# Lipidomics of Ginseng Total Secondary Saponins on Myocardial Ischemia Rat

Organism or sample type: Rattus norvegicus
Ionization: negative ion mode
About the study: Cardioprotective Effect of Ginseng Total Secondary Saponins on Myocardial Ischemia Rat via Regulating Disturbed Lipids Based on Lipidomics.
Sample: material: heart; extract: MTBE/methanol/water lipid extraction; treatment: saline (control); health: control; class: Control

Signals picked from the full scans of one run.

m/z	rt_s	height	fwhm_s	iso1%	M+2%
560.330	549	2.9e3	5	-	-
698.319	549	2.7e3	4	-	-
568.131	549	1.7e3	6	102	-
568.108	549	1.6e3	6	93	-
568.655	549	1.5e3	7	-	-
569.194	549	1.2e3	6	-	-
569.204	549	1.1e3	5	-	-
594.377	550	7.4e3	7	-	-
568.725	550	1.2e3	4	-	-
715.488	551	1.4e3	4	-	-
501.836	552	7.0e3	5	-	-
437.267	552	6.6e3	7	-	-
834.585	552	6.2e3	4	-	-
1051.595	553	1.0e4	5	-	-
616.283	553	8.2e3	4	-	-
828.553	553	4.9e3	4	-	-
716.472	553	2.8e3	13	-	-
530.324	554	3.9e3	6	-	-
1129.786	556	8.7e3	9	80	-
451.289	558	6.1e3	4	-	-
966.659	558	4.4e3	14	93	-
451.265	558	4.2e3	6	-	-
451.303	558	3.3e3	7	-	-
976.568	558	2.3e3	6	-	-
911.557	559	5.9e3	7	42	-
975.593	559	3.2e3	6	-	-
1000.662	560	8.7e3	5	53	-
538.314	560	8.2e3	12	-	-
1042.634	560	2.4e3	5	-	-
495.290	561	4.9e3	7	-	-
535.244	561	4.2e3	7	-	-
1053.546	561	3.8e3	11	82	-
952.568	561	2.2e3	5	-	-
462.777	561	2.2e3	6	-	-
993.542	562	9.2e3	7	48	-
827.561	562	7.3e3	18	-	-
519.262	562	5.7e3	13	-	-
714.477	563	6.9e3	38	-	-
655.245	563	4.2e3	10	-	-
536.260	563	3.7e3	7	-	-
587.257	564	1.1e4	12	34	-
958.616	564	9.5e3	7	48	-
556.341	564	8.1e3	4	32	-
946.616	564	4.2e3	5	-	-
524.279	564	4.2e3	44	-	-
871.548	564	3.5e3	7	-	-
805.411	564	1.9e3	5	-	-
574.313	566	5.0e3	8	-	-
582.378	568	1.0e4	4	-	-
587.239	568	1.2e3	14	-	-
473.283	570	6.4e3	8	-	-
730.408	571	5.6e3	5	-	-
477.299	571	5.3e3	9	-	-
532.386	571	4.9e3	7	-	-
717.548	572	6.9e3	7	43	-
545.287	572	3.9e3	7	-	-
776.413	572	3.8e3	5	-	-
464.315	573	4.0e3	5	-	-
622.374	573	3.7e3	3	-	-
741.548	573	3.3e3	10	-	-
716.552	573	1.7e3	10	-	-
691.532	574	1.1e4	9	45	-
715.532	574	2.6e3	8	-	-
466.331	575	8.3e3	5	-	-
752.510	575	8.0e3	5	-	-
739.534	575	5.5e3	7	-	-
690.536	575	3.3e3	7	-	-
803.508	575	2.8e3	5	-	-
734.524	576	2.6e3	5	-	-
716.475	576	2.4e3	44	-	-
650.365	577	5.5e3	5	-	-
950.676	578	1.7e3	13	-	-
588.331	580	2.5e3	35	-	-
692.552	581	3.1e3	12	-	-
791.491	582	1.9e3	25	-	-
562.314	583	7.1e3	7	-	-
661.276	584	6.2e3	50	-	-
630.301	584	1.8e3	4	-	-
828.570	584	1.2e3	9	-	-
471.253	584	1.1e3	5	-	-
695.556	585	1.7e3	7	-	-
838.594	586	2.3e3	13	-	-
693.561	586	1.2e3	12	-	-
601.274	587	2.1e3	5	-	-
804.542	588	1.0e4	7	46	-
533.287	588	4.8e3	10	-	-
623.238	588	4.0e3	31	-	-
587.240	588	2.8e3	13	-	-
939.644	588	2.2e3	9	-	-
720.531	588	1.7e3	9	-	-
724.442	588	9.7e2	10	-	-
769.579	589	5.3e3	5	-	-
828.555	589	4.8e3	17	58	-
453.303	589	4.5e3	5	-	-
791.565	589	4.1e3	7	61	-
455.319	589	3.6e3	4	-	-
855.540	589	3.6e3	7	-	-
717.548	590	6.2e3	9	-	-
455.283	590	5.3e3	9	-	-
807.578	590	2.8e3	7	-	-
863.567	592	2.8e3	8	-	-
862.572	592	2.0e3	7	-	-
662.280	594	1.9e3	12	-	-
712.441	598	1.0e4	5	30	-
610.373	598	8.4e3	8	-	-
740.473	600	2.3e3	7	-	-
712.397	601	8.1e3	5	37	-
624.389	605	5.0e3	5	-	-
664.381	605	2.6e3	4	-	-
568.363	608	2.4e3	16	-	-
508.341	609	8.4e3	7	-	-
576.329	609	3.3e3	4	-	-
479.315	611	4.7e3	8	-	-
622.410	611	2.2e3	4	-	-
866.578	613	3.4e3	13	-	-
774.397	613	2.9e3	3	-	-
838.594	615	1.6e3	4	-	-
534.357	616	3.8e3	7	-	-
465.305	617	7.6e3	5	-	-
533.292	617	2.2e3	5	-	-
775.393	620	7.4e3	9	-	-
826.391	620	6.1e3	5	-	-
790.429	620	4.1e3	5	-	-
748.374	620	3.9e3	4	-	-
867.580	620	1.3e3	5	-	-
844.401	621	7.4e3	5	47	-
793.404	621	3.1e3	10	-	-
877.465	621	2.7e3	10	-	-
766.385	622	6.1e3	7	51	-
880.594	622	3.1e3	5	-	-
730.408	624	5.5e3	9	55	-
774.434	625	6.6e3	4	-	-
728.428	625	3.3e3	4	-	-
939.643	627	6.3e3	7	72	-
695.564	627	6.3e3	4	-	-
966.663	627	5.8e3	5	-	-
950.675	627	2.7e3	8	-	-
480.310	627	2.2e3	7	-	-
791.583	628	8.5e3	4	61	-
454.322	628	5.4e3	7	-	-
720.584	628	5.2e3	4	-	-
610.409	628	2.8e3	12	-	-
868.602	628	2.0e3	4	-	-
456.302	629	7.5e3	4	20	57
527.321	629	5.7e3	5	-	-
792.494	629	1.8e3	7	-	-
996.670	630	4.5e3	5	-	-
524.278	631	7.5e3	10	-	-
1008.599	631	3.9e3	4	-	-
749.610	635	7.6e3	4	60	-
758.438	636	1.1e4	5	39	20
744.645	636	7.1e3	5	66	-
745.309	636	6.9e3	4	-	-
744.732	636	6.6e3	4	58	-
745.282	636	6.3e3	4	-	-
744.712	636	6.0e3	4	72	-
745.261	636	5.9e3	4	-	-
744.164	636	5.9e3	5	123	-
744.725	636	5.8e3	5	87	-
744.145	636	5.8e3	6	124	-
493.330	636	5.7e3	5	-	-
744.779	636	5.6e3	4	111	-
744.739	636	5.6e3	5	109	-
744.180	636	5.4e3	4	124	-
744.130	636	5.0e3	4	141	-
744.826	636	5.0e3	4	86	-
744.860	636	5.0e3	4	104	-
744.759	636	5.0e3	4	103	-
744.753	636	5.0e3	5	104	-
744.766	636	4.9e3	5	104	-
744.813	636	4.9e3	4	95	-
744.124	636	4.9e3	4	144	-
744.719	636	4.9e3	5	75	-
744.799	636	4.8e3	5	101	-
744.793	636	4.7e3	5	103	-
744.772	636	4.6e3	3	67	-
744.846	636	4.6e3	4	88	-
744.097	636	4.6e3	5	68	-
744.806	636	4.5e3	4	103	-
744.746	636	4.5e3	5	73	-
744.110	636	4.4e3	5	70	-
744.150	636	4.4e3	4	142	-
744.017	636	4.3e3	4	-	-
744.118	636	4.1e3	5	-	-
744.833	636	4.0e3	5	87	-
743.990	636	4.0e3	4	-	-
744.078	636	4.0e3	5	-	-
743.964	636	3.9e3	5	-	-
744.090	636	3.8e3	3	-	-
744.873	636	3.8e3	4	91	-
745.590	636	3.8e3	4	-	-
745.041	636	3.7e3	4	131	-
748.615	636	3.7e3	4	-	-
744.058	636	3.6e3	4	-	-
744.840	636	3.6e3	4	116	-
744.786	636	3.6e3	5	-	-
744.045	636	3.4e3	4	-	-
744.104	636	3.4e3	5	-	-
745.067	636	3.4e3	4	106	-
743.975	636	3.4e3	4	-	-
744.031	636	3.4e3	5	-	-
744.053	636	3.4e3	5	-	-
744.137	636	3.4e3	5	-	-
745.014	636	3.4e3	4	-	-
745.584	636	3.3e3	4	-	-
699.321	636	3.2e3	3	-	-
744.989	636	3.1e3	5	-	-
743.743	636	2.6e3	5	166	-
743.997	636	2.2e3	5	-	-
743.888	636	2.1e3	4	-	-
733.383	636	2.1e3	5	-	-
744.011	636	1.9e3	5	-	-
698.155	636	1.6e3	5	-	-
760.361	636	1.3e3	7	-	-
954.659	637	1.0e4	5	71	-
744.173	637	7.2e3	5	72	-
921.492	637	6.3e3	8	-	-
744.705	637	6.3e3	5	55	-
992.602	637	5.9e3	7	-	-
744.158	637	5.2e3	4	124	-
554.315	637	4.7e3	11	-	-
744.866	637	4.1e3	4	134	-
744.066	637	4.0e3	5	-	-
623.237	637	3.9e3	5	-	-
745.001	637	3.6e3	4	210	-
745.033	637	3.3e3	4	-	-
744.037	637	3.2e3	4	-	-
743.872	637	3.1e3	5	206	-
744.820	637	2.9e3	5	146	-
743.397	637	2.1e3	5	132	-
743.863	637	1.9e3	4	-	-
743.945	637	1.8e3	6	-	-
699.265	637	1.5e3	6	-	-
813.415	638	6.0e3	8	-	-
652.313	638	3.0e3	5	-	-
785.441	639	3.6e3	7	-	-
897.490	644	1.0e4	6	42	-
712.432	644	2.7e3	6	-	-
853.548	644	1.8e3	5	-	-
949.670	645	1.1e4	5	62	-
971.506	645	1.1e4	8	41	-
610.418	645	1.0e4	5	-	-
719.563	645	9.3e3	4	43	-
721.579	645	9.0e3	8	50	-
677.497	645	6.4e3	9	56	-
904.574	645	6.3e3	8	63	-
737.610	645	6.0e3	4	-	-
602.258	645	5.9e3	6	-	-
790.428	645	5.6e3	9	51	-
455.319	645	4.8e3	6	-	-
451.283	645	2.5e3	6	-	-
774.433	645	2.4e3	4	-	-
791.584	645	1.6e3	5	-	-
457.334	646	8.3e3	8	-	-
875.598	646	6.1e3	6	-	-
461.759	646	4.6e3	11	-	-
1003.689	646	3.9e3	6	70	-
413.279	646	3.7e3	6	-	-
989.672	646	3.7e3	6	-	-
923.297	646	1.9e3	9	102	-
1017.660	646	1.7e3	4	-	-
924.642	646	1.5e3	11	-	-
762.513	647	1.1e4	8	44	-
791.490	647	8.5e3	13	44	-
426.788	647	4.9e3	8	-	-
1017.706	647	4.5e3	5	-	-
627.409	647	4.5e3	18	-	-
736.480	647	2.9e3	17	-	-
805.410	647	2.5e3	24	-	-
761.412	648	5.3e3	5	-	-
600.390	648	3.9e3	12	-	-
713.432	648	1.7e3	6	-	-
923.357	648	1.4e3	14	90	-
923.817	649	1.6e3	8	66	-
923.338	649	1.3e3	11	153	-
924.018	649	1.2e3	9	110	-
924.187	649	8.2e2	5	-	-
923.634	650	2.4e3	12	-	-
923.387	650	2.1e3	11	52	-
923.283	650	1.4e3	9	82	-
923.178	650	1.1e3	8	173	-
1081.466	651	6.3e3	7	48	-
961.462	651	4.4e3	12	-	-
923.538	651	3.3e3	12	-	-
923.428	651	2.7e3	10	70	-
1029.452	651	2.6e3	12	-	-
924.567	651	2.3e3	7	-	-
923.705	651	1.5e3	13	60	-
931.493	651	1.4e3	11	-	-
924.252	651	1.3e3	9	-	-
923.829	651	1.1e3	11	96	-
923.232	651	1.0e3	10	158	-
924.413	652	1.7e3	14	-	-
472.743	653	2.3e3	8	-	-
687.507	653	1.6e3	5	-	-
923.799	653	1.2e3	10	-	-
536.373	654	2.5e3	7	-	-
894.610	656	3.0e3	14	-	-
924.484	657	5.8e3	10	-	-
870.529	657	2.9e3	8	-	-
661.276	658	4.6e3	21	39	-
562.389	658	3.3e3	5	-	-
893.497	658	3.3e3	10	43	-
713.521	659	2.0e3	5	-	-
921.492	661	5.0e3	9	44	-
973.525	661	2.4e3	11	-	-
588.330	661	1.8e3	11	-	-
623.237	661	1.8e3	25	-	-
772.455	662	7.7e3	10	52	-
918.495	662	1.8e3	11	-	-
762.427	663	6.0e3	7	43	-
789.445	665	2.6e3	7	-	-
726.449	667	8.4e3	9	43	-
611.380	667	4.8e3	5	-	-
418.293	667	1.7e3	8	-	-
725.521	668	6.0e3	12	-	-
950.674	668	4.9e3	12	-	-
699.421	668	4.7e3	5	-	-
421.302	668	2.8e3	4	-	-
746.427	668	2.3e3	9	-	-
894.529	668	2.2e3	13	-	-
947.507	669	6.5e3	16	-	-
971.506	669	4.6e3	10	56	-
723.482	669	1.3e3	15	-	-
918.609	670	2.6e3	9	-	-
897.490	672	6.9e3	6	62	-
477.326	673	6.5e3	5	-	-
474.362	673	6.2e3	3	-	-
791.490	673	6.1e3	10	51	-
600.390	673	4.9e3	12	34	-
948.509	673	4.8e3	16	-	-
951.536	673	3.8e3	9	-	-
677.497	674	8.6e3	4	-	-
875.597	674	6.9e3	4	-	-
610.418	674	6.8e3	5	-	-
426.788	674	6.8e3	5	-	-
895.471	674	5.8e3	6	71	-
989.672	674	5.5e3	5	67	-
811.453	674	5.2e3	5	-	-
805.410	674	4.9e3	13	-	-
1004.692	674	4.3e3	4	-	-
718.431	674	4.2e3	5	-	-
413.279	674	3.9e3	5	-	-
923.438	674	3.7e3	9	-	-
924.427	674	2.3e3	8	-	-
923.298	674	2.2e3	4	125	-
790.579	674	1.9e3	6	-	-
924.281	674	1.6e3	9	-	-
924.631	674	1.6e3	5	-	-
923.236	674	1.5e3	6	-	-
923.214	674	1.2e3	9	158	-
862.486	675	1.1e4	6	-	-
961.461	675	6.2e3	6	-	-
904.573	675	5.8e3	6	49	-
918.493	675	4.9e3	8	54	-
1081.465	675	4.4e3	5	62	-
736.480	675	3.7e3	8	-	-
1017.705	675	3.4e3	5	-	-
923.853	675	1.7e3	6	-	-
757.423	675	1.5e3	4	-	-
852.457	676	1.1e4	4	47	-
461.759	676	6.6e3	8	44	-
714.412	676	6.6e3	5	57	-
901.497	676	3.9e3	4	-	-
924.567	676	2.6e3	8	-	-
924.343	676	1.3e3	6	-	-
923.811	676	1.3e3	8	104	-
923.245	676	1.2e3	5	116	-
744.446	677	1.0e4	6	38	-
930.472	677	3.9e3	4	-	-
923.746	677	2.6e3	5	-	-
923.715	677	1.7e3	4	-	-
923.272	677	1.7e3	5	202	-
923.141	677	1.1e3	5	-	-
949.498	678	2.3e3	9	-	-
923.021	678	1.3e3	8	216	-
925.483	678	1.3e3	9	-	-
862.700	680	1.2e3	16	-	-
862.762	681	1.9e3	14	-	-
862.940	681	1.7e3	11	229	-
885.433	681	1.5e3	4	-	-
862.833	681	1.5e3	9	169	-
863.710	682	4.5e3	14	51	-
888.469	682	3.5e3	12	-	-
863.765	682	3.2e3	12	76	-
863.228	682	3.0e3	20	132	-
863.800	682	2.9e3	12	78	-
864.331	682	2.9e3	10	92	-
863.827	682	2.9e3	13	78	-
863.881	682	2.8e3	11	78	-
864.052	682	2.4e3	14	153	-
740.456	682	2.3e3	12	-	-
864.071	682	2.2e3	13	204	-
864.151	682	2.1e3	10	117	-
864.805	682	2.1e3	8	73	-
864.098	682	2.0e3	13	-	-
863.046	682	2.0e3	12	-	-
863.060	682	2.0e3	12	-	-
864.842	682	2.0e3	13	67	-
864.814	682	1.9e3	18	80	-
